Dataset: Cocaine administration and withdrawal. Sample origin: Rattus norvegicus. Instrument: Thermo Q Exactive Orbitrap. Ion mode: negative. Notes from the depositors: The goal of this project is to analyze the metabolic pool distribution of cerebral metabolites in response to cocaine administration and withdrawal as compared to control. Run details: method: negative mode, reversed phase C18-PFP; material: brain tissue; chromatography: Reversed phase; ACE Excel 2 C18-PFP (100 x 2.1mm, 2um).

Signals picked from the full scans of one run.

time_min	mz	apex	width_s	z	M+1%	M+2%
0.66	143.0	7.9e4	3	-	-	-
0.66	286.1	7.8e4	3	-	-	-
0.66	435.9	6.2e4	3	1	39	-
0.66	403.0	6.0e4	2	-	-	-
0.66	261.0	5.8e4	4	-	-	-
0.66	331.3	5.8e4	3	-	-	-
0.67	179.1	2.3e6	2	1	6	2
0.67	186.1	8.4e5	3	1	9	5
0.67	366.0	5.3e5	2	1	19	7
0.67	185.1	3.6e5	2	-	-	-
0.67	89.0	3.1e5	3	1	12	-
0.67	359.0	2.8e5	2	1	16	-
0.67	119.1	2.0e5	3	1	7	9
0.67	161.0	1.9e5	6	1	10	-
0.67	101.0	1.3e5	3	-	-	-
0.67	113.0	1.2e5	3	-	-	-
0.67	365.2	1.1e5	3	-	-	-
0.67	184.1	9.3e4	3	-	-	-
0.67	404.0	7.9e4	2	1	42	-
0.67	93.1	6.4e4	3	-	-	-
0.67	232.1	6.2e4	2	-	-	-
0.67	381.0	5.8e4	2	-	-	-
0.67	388.1	5.6e4	3	-	-	-
0.67	225.0	5.5e4	3	-	-	-
0.67	252.0	5.5e4	3	1	27	-
0.67	278.9	5.5e4	3	-	-	-
0.67	268.0	5.0e4	2	-	-	-
0.67	105.1	4.6e4	3	-	-	-
0.68	344.0	1.8e5	2	1	22	24
0.68	351.1	1.1e5	2	-	-	-
0.68	117.0	7.6e4	3	-	-	-
0.68	397.0	7.2e4	2	-	-	-
0.68	262.9	6.4e4	3	-	-	-
0.69	164.1	1.7e5	2	-	-	-
0.69	308.1	1.7e5	2	1	18	-
0.69	87.0	1.3e5	2	-	-	-
0.69	315.2	1.2e5	2	1	16	-
0.69	376.2	1.1e5	2	-	-	-
0.69	346.9	9.6e4	2	1	29	-
0.69	353.0	6.8e4	2	-	-	-
0.69	384.9	6.4e4	2	-	-	-
0.69	354.0	5.4e4	2	-	-	-
0.69	128.0	3.9e5	2	1	8	-
0.69	373.0	2.0e5	4	1	28	19
0.69	547.0	6.3e4	3	-	-	-
0.69	379.1	5.1e4	2	-	-	-
0.69	363.0	4.4e4	4	-	-	-
0.70	167.0	4.8e6	2	1	6	1
0.70	357.0	2.1e5	2	-	-	-
0.70	173.1	1.6e5	5	-	-	-
0.70	540.7	1.1e5	2	-	-	-
0.70	882.6	7.1e4	2	1	31	-
0.70	714.7	6.2e4	2	1	39	-
0.70	708.3	5.6e4	1	1	42	-
0.70	904.6	5.3e4	1	-	-	-
0.70	335.0	1.4e6	2	1	15	2
0.70	340.4	7.0e4	1	-	-	-
0.70	888.9	4.8e4	2	-	-	-
0.71	509.0	4.6e5	3	1	23	5
0.71	154.0	3.9e5	4	1	10	2
0.71	135.0	3.0e5	2	1	6	4
0.72	91.0	2.1e6	2	1	3	-
0.72	341.0	5.4e5	3	1	15	-
0.72	221.1	6.3e4	3	-	-	-
0.72	183.1	4.7e4	2	-	-	-
0.73	682.9	2.9e5	3	1	25	10
0.73	496.1	2.3e5	2	1	23	-
0.73	515.1	1.1e5	3	1	27	-
0.73	114.0	4.8e5	3	1	7	-
0.74	844.9	6.7e4	2	1	39	22
0.74	386.9	5.1e4	5	-	-	-
0.75	166.0	1.1e5	2	-	-	-
0.75	658.0	5.2e4	4	1	24	8
0.76	316.2	4.5e4	4	1	15	-
0.78	408.0	4.7e4	2	1	11	9
0.79	253.1	1.2e6	3	1	9	3
0.79	507.0	1.4e5	2	1	19	-
0.79	299.1	4.7e4	3	1	20	-
0.79	427.0	1.1e5	2	1	22	4
0.79	756.7	4.6e4	1	1	26	9
0.81	503.0	1.7e6	2	1	20	5
0.81	677.1	1.6e5	2	1	37	10
0.81	549.0	9.7e4	2	1	19	6
0.82	389.1	1.2e5	2	1	17	3
0.84	266.1	7.8e4	2	1	13	4
0.84	116.0	4.3e5	2	1	7	1
0.84	222.0	6.8e4	2	1	10	7
0.85	179.0	1.5e5	2	1	10	-
0.86	665.1	7.7e5	2	1	25	8
0.86	304.0	1.3e5	2	1	12	8
0.88	151.0	1.2e5	2	1	10	-
0.88	235.1	4.9e4	2	-	-	-
0.91	415.2	2.6e5	3	1	18	4
0.93	196.0	6.4e5	2	1	10	1
0.93	862.0	2.0e5	3	1	41	13
0.94	393.0	1.4e5	2	1	20	4
0.95	283.1	9.5e4	2	1	11	2
0.99	181.0	1.5e5	2	1	8	-
1.00	192.0	2.5e5	3	1	11	2
1.00	148.0	9.6e4	5	1	9	-
